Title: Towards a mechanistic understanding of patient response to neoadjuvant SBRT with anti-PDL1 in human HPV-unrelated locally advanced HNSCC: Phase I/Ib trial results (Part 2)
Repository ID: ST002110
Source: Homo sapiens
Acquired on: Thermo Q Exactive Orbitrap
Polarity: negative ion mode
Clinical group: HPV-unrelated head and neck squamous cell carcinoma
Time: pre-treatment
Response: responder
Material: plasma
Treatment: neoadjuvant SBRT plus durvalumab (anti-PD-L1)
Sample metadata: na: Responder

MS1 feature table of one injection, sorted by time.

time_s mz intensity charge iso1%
131 149.022 4.9e4 - -
131 132.043 4.2e4 - -
131 152.009 3.0e4 - -
132 190.036 1.9e5 - -
132 187.025 8.4e4 - -
132 125.034 7.4e4 - -
132 203.057 5.0e4 - -
132 212.068 4.8e4 - -
132 189.028 4.0e4 - -
132 178.036 3.5e4 - -
132 195.054 3.3e4 - -
132 188.033 3.3e4 - -
132 209.046 3.3e4 - -
132 189.060 2.8e4 - -
132 365.218 1.6e5 - -
133 169.015 1.8e5 - -
133 175.061 1.8e5 - -
133 148.014 1.7e5 - -
133 212.057 1.7e5 - -
133 111.019 1.7e5 - -
133 148.033 1.5e5 - -
133 129.032 1.4e5 - -
133 160.038 1.4e5 - -
133 227.068 1.4e5 - -
133 133.039 1.3e5 - -
133 121.039 1.3e5 - -
133 137.046 1.3e5 - -
133 189.041 1.2e5 - -
133 96.008 1.2e5 - -
133 196.026 1.1e5 - -
133 128.024 1.1e5 - -
133 121.003 1.1e5 - -
133 123.006 1.0e5 - -
133 133.027 1.0e5 - -
133 146.054 1.0e5 - -
133 115.014 9.7e4 - -
133 117.027 9.4e4 - -
133 206.046 8.6e4 - -
133 181.026 8.4e4 - -
133 214.036 8.4e4 - -
133 215.068 8.3e4 - -
133 154.040 8.0e4 - -
133 252.064 8.0e4 - -
133 201.041 7.9e4 - -
133 224.057 7.8e4 - -
133 174.030 7.8e4 - -
133 215.032 7.6e4 - -
133 100.014 7.0e4 - -
133 152.045 6.7e4 - -
133 179.056 6.6e4 - -
133 226.073 6.5e4 - -
133 84.008 6.0e4 - -
133 173.010 5.9e4 - -
133 191.057 5.7e4 - -
133 212.045 5.3e4 - -
133 176.045 5.3e4 - -
133 219.042 5.1e4 - -
133 243.063 4.9e4 - -
133 150.017 4.8e4 - -
133 197.021 4.7e4 - -
133 174.049 4.7e4 - -
133 220.062 4.7e4 - -
133 194.034 4.6e4 - -
133 216.088 4.6e4 - -
133 184.038 4.6e4 - -
133 185.065 4.6e4 - -
133 119.043 4.5e4 - -
133 260.069 4.4e4 - -
133 113.034 4.4e4 - -
133 278.079 4.1e4 - -
133 174.053 4.0e4 - -
133 203.068 3.9e4 - -
133 187.045 3.9e4 - -
133 140.045 3.9e4 - -
133 185.010 3.8e4 - -
133 226.061 3.8e4 - -
133 249.064 3.7e4 - -
133 92.013 3.7e4 - -
133 182.034 3.7e4 - -
133 191.020 3.6e4 - -
133 172.014 3.5e4 - -
133 174.005 3.4e4 - -
133 136.998 3.4e4 - -
133 295.807 3.4e4 - -
133 275.080 3.3e4 - -
133 211.049 3.3e4 - -
133 164.057 3.3e4 - -
133 83.000 3.2e4 - -
133 139.014 3.2e4 - -
133 175.037 3.0e4 - -
133 91.005 2.8e4 - -
133 243.100 2.6e4 - -
133 162.041 1.7e5 - -
133 149.009 1.4e5 - -
133 187.062 1.4e5 - -
133 225.052 1.3e5 - -
133 160.014 1.3e5 - -
133 210.041 1.2e5 - -
133 202.036 1.1e5 - -
133 67.029 1.1e5 - -
133 173.033 8.9e4 - -
133 172.038 8.9e4 - -
133 214.073 8.9e4 - -
133 208.062 8.7e4 - -
133 192.031 8.6e4 - -
133 148.038 8.4e4 - -
133 96.019 8.3e4 - -
133 188.020 8.3e4 - -
133 172.051 7.7e4 - -
133 139.025 7.5e4 - -
133 176.020 6.9e4 - -
133 235.073 6.9e4 - -
133 173.057 6.7e4 - -
133 248.069 6.5e4 - -
133 240.064 6.2e4 - -
133 199.062 5.8e4 - -
133 137.022 5.8e4 - -
133 179.035 5.5e4 - -
133 228.052 5.4e4 - -
133 175.044 4.9e4 - -
133 164.033 4.5e4 - -
133 109.014 4.3e4 - -
133 199.049 4.2e4 - -
133 198.053 4.2e4 - -
133 112.998 4.1e4 - -
133 124.998 4.1e4 - -
133 254.079 4.0e4 - -
133 100.003 3.9e4 - -
133 228.088 3.9e4 - -
133 230.068 3.8e4 - -
133 169.034 3.8e4 - -
133 213.041 3.5e4 - -
133 211.062 3.5e4 - -
133 162.017 3.5e4 - -
133 235.037 3.3e4 - -
133 186.030 3.3e4 - -
133 240.052 3.1e4 - -
133 81.008 3.0e4 - -
133 214.048 2.8e4 - -
133 176.033 2.4e4 - -
133 247.073 3.2e4 - -
133 228.064 2.9e4 - -
133 247.048 2.7e4 - -
134 261.064 3.2e4 - -
134 187.081 2.2e4 - -
134 185.046 1.9e5 - -
134 165.041 1.7e5 - -
134 154.027 1.6e5 - -
134 223.073 1.5e5 - -
134 114.008 1.5e5 - -
134 181.051 1.4e5 - -
134 105.032 1.3e5 - -
134 165.020 1.0e5 - -
134 176.057 1.0e5 - -
134 197.046 9.3e4 - -
134 123.038 8.2e4 - -
134 115.029 8.2e4 - -
134 185.033 7.7e4 - -
134 160.033 6.2e4 - -
134 209.021 5.7e4 - -
134 165.004 5.2e4 - -
134 208.026 5.0e4 - -
134 251.068 4.4e4 - -
134 109.027 4.2e4 - -
134 269.212 3.9e4 - -
134 127.016 3.4e4 - -
134 212.021 3.2e4 - -
134 126.008 3.2e4 - -
134 162.053 3.2e4 - -
134 179.023 3.2e4 - -
134 127.014 3.2e4 - -
134 236.057 3.2e4 - -
134 193.039 3.1e4 - -
134 255.063 3.1e4 - -
134 268.059 3.1e4 - -
135 151.025 1.8e5 - -
135 148.025 1.7e5 - -
135 131.011 1.6e5 - -
135 177.041 1.5e5 - -
135 161.009 1.4e5 - -
135 160.050 1.4e5 - -
135 221.058 1.3e5 - -
135 132.006 1.2e5 - -
135 211.037 1.1e5 - -
135 222.053 1.1e5 - -
135 193.026 1.1e5 - -
135 204.052 1.0e5 - -
135 201.052 9.4e4 - -
135 239.068 9.1e4 - -
135 223.037 8.8e4 - -
135 158.054 8.8e4 - -
135 164.045 8.4e4 - -
135 216.052 8.4e4 - -
135 237.053 8.3e4 - -
135 224.068 8.0e4 - -
135 238.048 8.0e4 - -
135 137.034 7.9e4 - -
135 171.050 7.7e4 - -
135 200.021 7.5e4 - -
135 229.047 7.3e4 - -
135 171.054 7.0e4 - -
135 187.036 6.9e4 - -
135 234.053 6.7e4 - -
135 187.073 6.6e4 - -
135 208.037 6.3e4 - -
135 185.021 6.1e4 - -
135 241.084 6.0e4 - -
135 156.043 5.9e4 - -
135 171.018 5.1e4 - -
135 180.040 5.0e4 - -
135 189.052 4.9e4 - -
135 195.030 4.5e4 - -
135 250.048 4.5e4 - -
135 226.048 4.2e4 - -
135 218.068 4.1e4 - -
135 217.047 4.1e4 - -
135 208.050 4.0e4 - -
135 198.029 3.9e4 - -
135 226.036 3.9e4 - -
135 227.032 3.8e4 - -
135 220.037 3.8e4 - -
135 192.052 3.8e4 - -
135 210.065 3.8e4 - -
135 246.053 3.6e4 - -
135 166.025 3.5e4 - -
135 263.080 3.4e4 - -
135 105.027 3.1e4 - -
135 253.048 3.0e4 - -
135 242.079 2.9e4 - -
135 279.075 2.5e4 - -
135 140.012 4.9e4 - -
135 253.084 4.0e4 - -
135 120.032 3.6e4 - -
135 253.809 3.4e4 - -
135 150.041 2.8e4 - -
135 277.059 2.7e4 - -
135 179.020 3.8e4 - -
136 199.037 1.7e5 - -
136 93.019 1.7e5 - -
136 194.046 1.6e5 - -
136 207.042 1.6e5 - -
136 171.041 1.6e5 - -
136 155.023 1.6e5 - -
136 79.029 1.5e5 - -
136 79.016 1.4e5 - -
136 97.039 1.4e5 - -
136 104.011 1.3e5 - -
136 119.047 1.2e5 - -
136 129.019 1.1e5 - -
136 106.016 1.1e5 - -
136 77.013 1.0e5 - -
136 183.054 1.0e5 - -
136 109.998 9.5e4 - -
136 158.022 9.3e4 - -
136 93.027 8.1e4 - -
136 187.049 7.7e4 - -
136 168.043 7.6e4 - -
136 210.053 7.5e4 - -
136 105.008 7.0e4 - -
136 105.019 6.3e4 - -
136 196.050 6.1e4 - -
136 266.080 6.0e4 - -
136 241.048 6.0e4 - -
136 197.034 6.0e4 - -
136 231.063 5.9e4 - -
136 199.025 5.6e4 - -
136 233.058 5.5e4 - -
136 66.016 5.5e4 - -
136 106.027 5.2e4 - -
136 153.020 5.1e4 - -
136 122.011 4.9e4 - -
136 264.064 4.9e4 - -
136 262.085 4.8e4 - -
136 157.038 4.8e4 - -
136 157.034 4.8e4 - -
136 184.050 4.6e4 - -
136 215.057 4.5e4 - -
136 195.054 4.5e4 - -
136 224.032 4.2e4 - -
136 249.053 4.0e4 - -
136 232.037 3.8e4 - -
136 96.031 3.7e4 - -
136 181.039 3.4e4 - -
136 151.014 3.4e4 - -
136 157.027 3.3e4 - -
136 176.033 3.0e4 - -
136 199.044 2.7e4 - -
136 125.009 2.7e4 - -
136 236.069 1.2e5 - -
136 169.026 9.7e4 - -
136 222.042 5.7e4 - -
136 196.038 3.1e4 - -
136 238.084 7.7e4 - -
136 250.084 6.5e4 - -
136 197.154 6.3e4 - -
136 222.078 4.2e4 - -
136 173.065 4.0e4 - -
136 151.061 3.3e4 - -
136 148.070 3.3e4 - -
137 91.012 1.2e5 - -
137 148.001 4.6e4 - -
137 88.005 3.0e4 - -
137 166.040 2.6e4 - -
137 104.000 3.0e4 - -
137 178.049 2.8e4 - -
137 116.011 2.6e4 - -
137 192.015 2.1e4 - -
137 103.029 2.0e4 - -
138 185.154 8.8e4 - -
138 195.067 3.9e4 - -
138 172.070 3.7e4 - -
138 305.197 9.8e4 - -
138 252.100 9.6e4 - -
138 147.006 3.5e4 - -
138 185.070 3.0e4 - -
138 141.029 2.8e4 - -
138 178.036 2.5e4 - -
138 443.242 2.9e4 - -
138 173.029 2.6e4 - -
139 114.008 1.1e5 - -
139 161.022 1.8e4 - -
140 268.059 2.8e4 - -
140 191.020 2.6e4 - -
141 110.023 2.9e4 - -
141 131.024 2.5e4 - -
141 114.018 2.4e4 - -
142 467.286 1.0e5 - -
142 857.518 4.7e4 - -
142 864.576 3.3e4 - -
142 524.278 3.1e4 - -
142 170.071 2.3e4 - -
142 241.120 1.9e4 - -
143 366.221 2.5e4 - -
143 114.008 1.2e5 - -
143 226.084 4.4e4 - -
143 297.243 3.8e4 - -
143 174.066 3.5e4 - -
143 104.000 3.1e4 - -
143 253.048 3.0e4 - -
143 150.041 3.0e4 - -
143 268.095 2.7e4 - -
143 168.019 2.6e4 - -
143 197.065 2.4e4 - -
143 276.100 2.3e4 - -
144 205.026 1.7e4 - -
145 103.029 1.8e4 - -
145 178.036 2.4e4 - -
145 203.068 2.2e4 - -
145 278.079 2.0e4 - -
145 278.116 2.0e4 - -
146 166.025 3.2e4 - -
146 210.065 2.8e4 - -
146 131.023 2.4e4 - -
146 215.104 2.0e4 - -
146 407.265 2.0e4 - -
146 185.070 1.8e4 - -
146 500.278 5.9e4 - -
147 96.031 2.2e4 - -
147 125.054 1.9e4 - -
147 501.281 1.8e4 - -
147 110.043 1.7e4 - -
148 301.217 1.1e5 - -
148 366.268 1.5e4 - -
148 111.055 1.4e4 - -
148 833.519 2.3e4 - -
148 139.014 2.0e4 - -
148 261.064 2.0e4 - -
148 193.039 1.9e4 - -
148 865.579 1.7e4 - -
148 217.047 1.6e4 - -
148 122.071 1.6e4 - -
149 176.093 1.7e4 - -
149 186.053 1.6e4 - -
149 868.606 1.6e4 - -
149 251.201 4.9e4 - -
149 377.300 1.9e4 - -
149 170.071 1.8e4 - -
149 145.022 2.1e4 - -
149 169.034 1.9e4 - -
149 255.063 1.9e4 - -
149 134.018 1.8e4 - -
150 127.016 2.3e4 - -
150 133.003 2.0e4 - -
150 209.046 1.8e4 - -
151 213.185 1.5e5 - -
151 114.008 7.2e4 - -
152 178.036 1.3e4 - -
152 173.029 1.3e4 - -
152 215.104 1.6e4 - -
152 178.049 1.5e4 - -
152 828.575 1.4e4 - -
153 376.297 1.7e5 - -
153 134.893 8.1e4 - -
153 121.028 3.0e4 - -
153 239.201 2.2e4 - -
153 830.592 2.2e4 - -
153 747.566 2.1e4 - -
153 868.607 1.7e4 - -
153 114.018 1.5e4 - -
153 122.054 1.5e4 - -
